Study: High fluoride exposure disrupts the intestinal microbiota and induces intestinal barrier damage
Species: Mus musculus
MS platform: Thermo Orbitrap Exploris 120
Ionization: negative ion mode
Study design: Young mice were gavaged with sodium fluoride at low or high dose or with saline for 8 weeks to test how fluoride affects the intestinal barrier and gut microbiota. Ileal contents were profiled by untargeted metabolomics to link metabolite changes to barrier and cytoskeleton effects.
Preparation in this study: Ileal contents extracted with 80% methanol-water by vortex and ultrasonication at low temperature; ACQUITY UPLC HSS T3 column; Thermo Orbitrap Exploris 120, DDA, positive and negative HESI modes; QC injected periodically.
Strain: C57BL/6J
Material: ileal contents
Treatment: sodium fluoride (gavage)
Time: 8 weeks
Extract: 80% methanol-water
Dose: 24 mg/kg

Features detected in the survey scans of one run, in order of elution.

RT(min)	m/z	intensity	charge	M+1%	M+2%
5.01	505.316	9.0e5	1	43	-
5.01	724.573	4.7e5	1	49	-
5.01	537.269	3.9e5	-	-	-
5.02	70.150	4.1e5	-	-	-
5.02	556.340	1.2e6	1	35	33
5.02	449.140	5.3e5	1	38	44
5.03	633.400	1.5e6	1	40	-
5.03	557.300	4.8e5	2	65	-
5.03	317.640	4.3e5	-	-	-
5.03	316.632	4.0e5	2	41	-
5.03	412.306	1.1e6	1	28	-
5.03	538.353	1.0e6	1	49	-
5.03	928.650	7.9e5	1	67	18
5.03	371.207	5.6e5	-	-	-
5.03	465.320	4.4e5	-	-	-
5.03	666.294	4.3e5	1	41	65
5.03	377.232	4.7e5	-	-	-
5.03	512.232	4.1e5	-	-	-
5.04	293.178	2.3e6	1	19	-
5.04	771.416	4.4e5	1	50	-
5.04	481.299	4.1e5	-	-	-
5.04	545.314	2.6e6	-	-	-
5.04	407.326	2.6e6	1	31	-
5.04	612.794	6.1e5	2	69	-
5.05	499.308	3.2e6	1	34	8
5.05	667.325	7.3e5	1	34	35
5.05	623.343	4.4e5	1	29	-
5.05	731.273	3.4e6	1	55	16
5.05	70.150	1.5e6	-	-	-
5.05	574.294	6.4e5	2	82	-
5.05	70.262	5.6e5	-	-	-
5.05	622.335	4.4e5	-	-	-
5.06	962.634	1.7e6	1	56	19
5.06	590.324	1.4e6	1	35	36
5.06	416.291	9.1e5	1	30	-
5.06	657.330	4.3e5	-	-	-
5.06	117.928	3.0e6	-	-	-
5.06	425.245	2.0e6	1	26	30
5.06	797.556	1.8e6	1	55	17
5.06	529.283	1.0e6	-	-	-
5.06	779.546	9.1e5	1	57	27
5.06	491.755	7.1e5	2	64	-
5.06	537.199	4.2e5	-	-	-
5.07	489.194	1.0e6	1	43	-
5.07	452.265	9.6e5	-	-	-
5.07	944.624	9.5e5	1	67	-
5.07	457.258	4.8e5	1	33	-
5.07	645.326	1.2e6	-	-	-
5.07	434.311	1.2e6	-	-	-
5.08	433.259	2.6e6	1	27	-
5.08	639.374	5.5e5	1	47	-
5.08	489.321	5.0e5	1	31	-
5.08	868.592	4.7e5	-	-	-
5.08	648.346	4.4e5	-	-	-
5.08	825.609	4.1e5	-	-	-
5.09	703.514	3.1e6	1	41	12
5.09	749.578	2.7e6	1	45	-
5.09	546.318	1.1e6	-	-	-
5.09	843.619	1.1e6	1	54	-
5.09	553.268	9.6e5	1	43	-
5.09	701.498	8.9e5	1	40	-
5.09	471.310	8.6e5	1	31	37
5.09	625.358	5.9e5	-	-	-
5.09	945.589	5.3e5	1	52	-
5.09	78.310	4.9e5	-	-	-
5.09	481.338	4.1e5	-	-	-
5.09	453.739	2.0e6	2	50	-
5.09	432.137	1.3e6	1	30	38
5.09	411.168	1.2e6	1	25	-
5.09	476.076	9.2e5	1	28	42
5.09	943.578	6.8e5	1	52	-
5.09	649.465	6.3e5	1	41	-
5.09	445.741	6.1e5	-	-	-
5.09	535.258	5.1e5	1	39	-
5.09	396.160	4.9e5	-	-	-
5.10	513.088	2.6e6	1	35	12
5.10	381.225	2.0e6	1	22	-
5.10	114.934	1.8e6	-	-	-
5.10	729.256	1.7e6	1	50	-
5.10	461.168	1.6e6	1	25	39
5.10	483.273	1.5e6	1	30	19
5.10	647.343	1.2e6	-	-	-
5.10	605.332	8.2e5	1	46	-
5.10	824.513	7.2e5	1	63	28
5.10	729.408	7.0e5	1	55	49
5.10	411.147	6.6e5	-	-	-
5.10	117.019	6.2e5	-	-	-
5.10	719.509	6.0e5	1	52	-
5.10	483.333	5.0e5	-	-	-
5.10	474.079	1.1e6	-	-	-
5.10	459.333	8.3e5	-	-	-
5.10	625.467	6.2e5	1	36	-
5.10	917.474	5.9e5	1	58	-
5.10	438.102	5.2e5	-	-	-
5.10	457.170	4.1e5	-	-	-
5.10	454.165	3.9e5	-	-	-
5.10	635.379	1.7e6	1	32	-
5.10	293.212	1.0e6	1	25	-
5.10	347.198	7.4e5	-	-	-
5.10	376.233	6.4e5	-	-	-
5.10	623.378	5.5e5	1	35	-
5.10	503.300	5.0e5	-	-	-
5.10	398.200	4.6e5	-	-	-
5.10	384.220	3.9e5	-	-	-
5.11	359.206	1.7e6	1	24	-
5.11	384.274	8.8e5	1	27	-
5.11	279.614	4.9e5	2	38	-
5.11	359.243	4.0e5	-	-	-
5.11	480.278	1.7e6	-	-	-
5.12	699.467	1.4e6	1	43	-
5.12	793.509	1.7e6	1	47	17
5.12	551.286	5.8e5	1	34	-
5.12	517.317	4.1e5	-	-	-
5.12	487.306	3.9e5	1	43	-
5.13	771.452	2.5e6	1	48	11
5.13	421.199	2.1e6	1	26	23
5.13	623.343	1.9e6	1	37	-
5.13	465.321	1.2e6	1	38	-
5.13	503.158	1.0e6	1	39	-
5.13	489.731	9.9e5	2	44	-
5.13	637.358	9.7e5	1	40	-
5.13	448.218	9.4e5	1	27	-
5.13	483.153	6.1e5	-	-	-
5.13	453.210	9.7e5	1	21	-
5.13	591.353	9.0e5	1	41	-
5.13	503.321	6.2e5	1	26	-
5.13	533.153	4.2e5	-	-	-
5.14	391.284	1.7e6	1	28	-
5.14	645.494	2.2e6	1	36	11
5.15	309.206	2.6e6	-	-	-
5.15	575.285	1.0e6	1	38	-
5.15	397.222	8.8e5	1	25	-
5.16	489.194	5.5e5	1	38	-
5.16	797.557	4.9e5	1	56	-
5.16	563.231	1.8e6	1	41	-
5.16	509.311	9.9e5	1	33	-
5.16	511.273	8.8e5	-	-	-
5.16	779.546	5.9e5	1	58	-
5.16	389.268	5.5e5	1	41	-
5.17	405.264	1.1e6	1	27	-
5.17	524.232	9.3e5	-	-	-
5.17	491.755	6.4e5	2	44	-
5.17	481.280	7.3e5	-	-	-
5.17	310.210	5.5e5	-	-	-
5.18	560.231	2.2e6	1	41	11
5.18	526.247	1.6e6	1	45	-
5.18	227.107	7.5e5	-	-	-
5.18	328.161	5.1e5	-	-	-
5.18	489.319	5.0e5	1	33	-
5.18	411.333	1.9e6	1	25	-
5.18	625.394	4.6e5	1	42	-
5.19	117.928	3.5e6	-	-	-
5.19	583.348	4.2e5	1	36	-
5.19	479.337	5.5e5	-	-	-
5.19	681.420	3.9e5	1	42	-
5.19	192.928	8.5e5	-	-	-
5.19	345.210	8.4e5	1	21	-
5.20	114.934	1.5e6	-	-	-
5.20	116.931	4.8e5	-	-	-
5.20	117.928	3.5e6	-	-	-
5.20	513.289	9.4e5	-	-	-
5.21	731.273	1.0e6	1	51	19
5.21	70.150	4.0e5	-	-	-
5.21	384.274	6.9e5	-	-	-
5.22	917.474	7.2e5	1	54	17
5.22	619.348	2.0e6	1	42	-
5.22	409.343	1.0e6	1	25	-
5.22	283.191	6.6e5	1	17	-
5.22	637.394	4.8e5	-	-	-
5.23	114.934	1.4e6	-	-	-
5.23	653.389	1.2e6	1	37	-
5.23	374.290	7.9e5	1	22	-
5.23	404.327	5.0e5	1	26	-
5.23	596.322	1.7e6	1	39	8
5.23	407.327	7.9e5	1	30	-
5.23	116.931	5.8e5	-	-	-
5.24	239.128	1.5e6	1	12	-
5.24	429.178	6.2e5	-	-	-
5.24	536.337	5.3e5	-	-	-
5.24	205.839	4.6e5	-	-	-
5.24	353.232	5.3e5	-	-	-
5.24	418.306	5.0e5	1	26	-
5.24	194.924	3.9e5	-	-	-
5.25	538.319	1.9e6	-	-	-
5.25	349.214	8.6e5	1	31	48
5.25	413.163	6.5e5	1	29	-
5.25	482.294	3.2e6	1	30	5
5.25	281.248	5.9e5	-	-	-
5.25	605.405	4.2e5	-	-	-
5.26	555.283	4.2e5	1	50	-
5.26	461.148	4.1e5	1	30	-
5.26	361.222	2.6e6	1	18	-
5.26	639.374	4.4e5	1	43	-
5.26	473.326	4.0e5	-	-	-
5.26	207.836	3.9e5	-	-	-
5.27	451.269	1.4e6	1	30	-
5.27	333.206	8.8e5	1	22	-
5.27	663.337	7.4e5	1	36	-
5.27	194.082	2.1e6	1	11	-
5.27	458.287	1.0e6	1	28	-
5.27	375.238	6.9e5	-	-	-
5.28	354.264	1.6e6	1	20	-
5.28	442.089	9.1e5	1	25	97
5.28	401.149	5.6e5	-	-	-
5.28	723.380	4.8e5	-	-	-
5.29	561.306	7.4e5	1	53	-
5.29	402.143	7.3e5	-	-	-
5.29	785.431	4.2e5	1	32	-
5.29	583.348	5.8e5	1	35	-
5.30	400.147	1.9e6	-	-	-
5.30	485.291	4.1e5	-	-	-
5.30	671.336	3.9e5	1	48	-
5.30	645.327	1.1e6	1	39	-
5.30	536.337	4.1e5	-	-	-
5.30	739.335	4.0e5	1	57	-
5.31	553.301	1.2e6	1	26	-
5.31	468.332	4.5e5	-	-	-
5.31	537.305	6.8e5	-	-	-
5.32	345.210	9.2e5	1	20	-
5.32	619.384	6.1e5	1	35	-
5.32	607.348	1.2e6	1	37	-
5.32	385.258	5.4e5	1	23	-
5.32	560.232	4.9e5	1	46	-
5.32	266.103	4.9e5	-	-	-
5.32	764.551	3.9e5	-	-	-
5.33	300.123	1.0e6	1	19	-
5.33	218.852	4.4e5	-	-	-
5.33	649.359	9.3e5	1	38	-
5.33	361.237	6.2e5	1	24	-
5.33	389.269	5.9e5	1	29	-
5.33	811.396	5.1e5	-	-	-
5.33	663.338	3.9e5	-	-	-
5.33	411.147	1.0e6	1	32	15
5.33	430.121	4.0e5	1	35	40
5.34	347.198	1.6e6	1	21	31
5.34	379.209	4.1e5	1	23	-
5.34	723.380	2.7e6	1	37	12
5.34	411.238	9.9e5	1	25	-
5.34	307.191	4.9e5	-	-	-
5.35	469.295	7.7e5	1	32	-
5.35	383.327	5.5e5	1	26	18
5.36	325.184	9.1e5	-	-	-
5.36	419.256	6.9e5	-	-	-
5.36	116.931	5.1e5	-	-	-
5.36	391.225	4.8e5	-	-	-
5.37	733.288	9.7e5	1	56	17
5.37	279.160	1.3e6	1	19	-
5.37	498.190	1.0e6	1	33	10
5.37	410.176	7.3e5	-	-	-
5.37	509.288	4.9e5	-	-	-
5.38	540.336	1.7e6	1	33	7
5.38	655.345	4.7e5	-	-	-
5.38	497.292	4.2e5	-	-	-
5.38	578.326	2.2e6	1	32	-
5.39	249.149	5.8e5	1	19	-
5.39	117.928	3.2e6	-	-	-
5.39	639.411	2.1e6	1	37	11
5.39	476.278	4.8e5	1	24	-
5.40	487.327	3.5e6	1	29	5
5.40	359.222	1.9e6	1	24	-
5.40	315.253	7.5e5	1	24	-
5.40	623.416	5.8e5	1	36	-
5.40	368.280	4.7e5	1	27	-
5.40	494.360	4.6e5	-	-	-
5.41	339.165	1.2e6	1	21	-
5.41	492.278	8.5e5	-	-	-
5.41	444.332	4.2e5	-	-	-
5.41	516.308	1.6e6	1	18	-
5.41	665.309	7.2e5	1	35	36
5.41	564.330	6.3e5	1	31	-
5.41	697.320	5.6e5	-	-	-
5.41	297.206	5.3e5	-	-	-
5.41	309.206	3.0e6	1	18	-
5.41	101.934	2.7e6	-	-	-
5.41	70.038	5.3e5	-	-	-
5.42	285.206	1.6e6	1	21	-
5.42	474.262	1.5e6	1	33	-
5.42	537.214	4.8e5	-	-	-
5.43	400.215	2.5e6	1	25	-
5.43	723.379	2.1e6	1	40	13
5.43	509.220	1.8e6	1	31	9
5.43	510.184	9.5e5	1	41	44
5.43	214.859	6.3e5	-	-	-
5.43	907.595	4.1e5	1	59	-
5.43	805.558	2.1e6	1	55	18
5.43	427.261	1.9e6	1	27	34
5.43	87.065	1.7e6	-	-	-
5.43	459.272	1.7e6	1	29	-
5.43	492.762	1.5e6	2	53	-
5.43	591.135	1.3e6	1	49	19
5.43	87.176	8.4e5	-	-	-
5.43	857.595	7.9e5	1	57	18
5.43	819.553	7.6e5	1	56	60
5.43	885.502	4.3e5	1	70	51
5.44	217.853	1.3e6	-	-	-
5.44	539.215	1.1e6	1	38	46
5.44	520.302	7.0e5	1	38	-
5.44	477.249	4.7e5	-	-	-
5.44	552.126	6.6e5	1	28	80
5.44	467.300	6.1e5	-	-	-
5.44	493.763	3.9e5	-	-	-
5.45	335.222	1.2e6	1	26	-
5.45	527.267	5.7e5	-	-	-
5.45	422.257	5.4e5	-	-	-
5.45	365.269	4.5e5	1	24	-
5.46	733.288	6.7e5	1	52	-
5.46	539.322	1.2e6	-	-	-
5.46	579.316	4.6e5	-	-	-
5.47	609.363	3.1e6	1	37	10
5.47	476.278	2.8e6	1	27	4
5.47	538.353	1.5e6	1	41	-
5.49	787.395	7.7e5	1	36	-
5.49	636.260	5.7e5	1	41	-
5.49	315.253	3.0e6	1	21	-
5.49	371.254	2.2e6	1	24	-
5.49	471.180	6.3e5	1	25	-
5.49	639.374	3.9e5	1	51	-
5.50	492.762	8.0e5	2	57	-
5.50	910.616	4.8e5	1	43	-
5.50	805.558	8.8e5	1	45	-
5.50	685.503	7.5e5	1	42	-
5.51	101.934	3.0e6	-	-	-
5.51	509.220	2.5e6	1	37	10
5.51	115.920	2.2e6	-	-	-
5.51	459.272	2.0e6	1	32	-
5.51	819.553	1.1e6	1	48	40
5.51	591.353	1.1e6	1	40	-
5.51	677.299	1.1e6	1	48	20
5.51	539.215	9.3e5	1	30	45
5.51	552.126	8.6e5	1	31	95
5.51	699.379	8.4e5	-	-	-
5.51	435.275	8.3e5	1	34	-
5.51	857.595	7.8e5	1	57	29
5.51	969.665	7.7e5	1	65	18
5.51	592.137	5.2e5	1	33	-
5.51	409.132	4.8e5	1	29	-
5.51	454.280	4.1e5	-	-	-
5.51	701.499	9.9e5	1	48	25
5.51	591.135	8.2e5	-	-	-
5.51	510.185	7.2e5	1	37	37
5.51	520.302	6.3e5	1	29	-
5.51	595.384	5.9e5	1	41	-
5.51	389.269	5.2e5	-	-	-
5.51	531.203	5.0e5	-	-	-
5.52	345.183	5.6e5	-	-	-
5.52	392.263	4.0e5	1	27	-
5.52	405.276	7.6e5	1	22	-
5.53	91.004	3.1e6	-	-	-
5.53	115.920	2.6e6	-	-	-
5.53	801.516	1.5e6	1	38	-
5.53	623.379	5.0e5	-	-	-
5.53	365.269	4.4e5	1	28	-
5.55	295.140	9.7e5	1	12	-
5.55	391.260	7.5e5	-	-	-
5.55	337.238	4.2e5	1	21	-
5.55	100.936	4.0e5	-	-	-
5.56	101.934	2.8e6	-	-	-
5.56	317.212	2.2e6	1	22	-
5.56	615.317	1.2e6	1	34	-
5.56	455.316	9.1e5	1	36	-
5.56	501.321	4.5e5	1	37	-
5.57	504.369	1.3e6	1	40	-
5.57	115.920	2.9e6	-	-	-
5.58	538.353	2.5e6	1	38	8
5.58	277.144	4.7e5	-	-	-
5.58	639.374	3.9e5	1	36	-
5.58	649.343	1.8e6	1	33	8
5.59	389.254	1.1e6	1	12	-
5.60	101.934	2.8e6	-	-	-
5.60	418.295	2.0e6	1	27	-
5.60	428.283	7.7e5	1	29	-
5.60	411.147	5.3e5	1	34	30
5.60	611.379	5.8e5	1	38	-
5.60	419.158	5.4e5	1	18	38
5.60	354.149	3.9e5	-	-	-
5.61	117.928	3.3e6	-	-	-
5.61	623.379	1.9e6	1	42	9
5.61	371.152	1.5e6	1	24	-
5.61	647.343	1.1e6	1	37	-
5.61	771.310	7.8e5	1	50	17
5.61	617.332	7.4e5	1	39	-
5.61	383.352	6.2e5	-	-	-
5.61	384.311	6.0e5	1	34	-
5.61	101.934	3.1e6	-	-	-
5.61	606.509	6.0e5	-	-	-
5.61	390.126	5.8e5	-	-	-
5.61	458.290	5.4e5	1	29	-
5.61	689.351	4.3e5	1	35	32
5.62	439.269	9.3e5	1	24	-
5.62	291.196	4.9e5	1	27	-
5.62	341.244	1.2e6	1	21	-
5.63	577.374	1.7e6	1	34	12
5.63	483.322	1.3e6	1	30	-
5.63	565.337	6.9e5	-	-	-
5.63	589.337	4.5e5	1	40	-
5.64	341.305	1.6e6	1	25	-
5.64	359.222	1.1e6	1	23	-
5.64	447.311	1.3e6	1	32	-
5.64	493.316	1.2e6	1	30	-
5.64	199.851	6.6e5	-	-	-
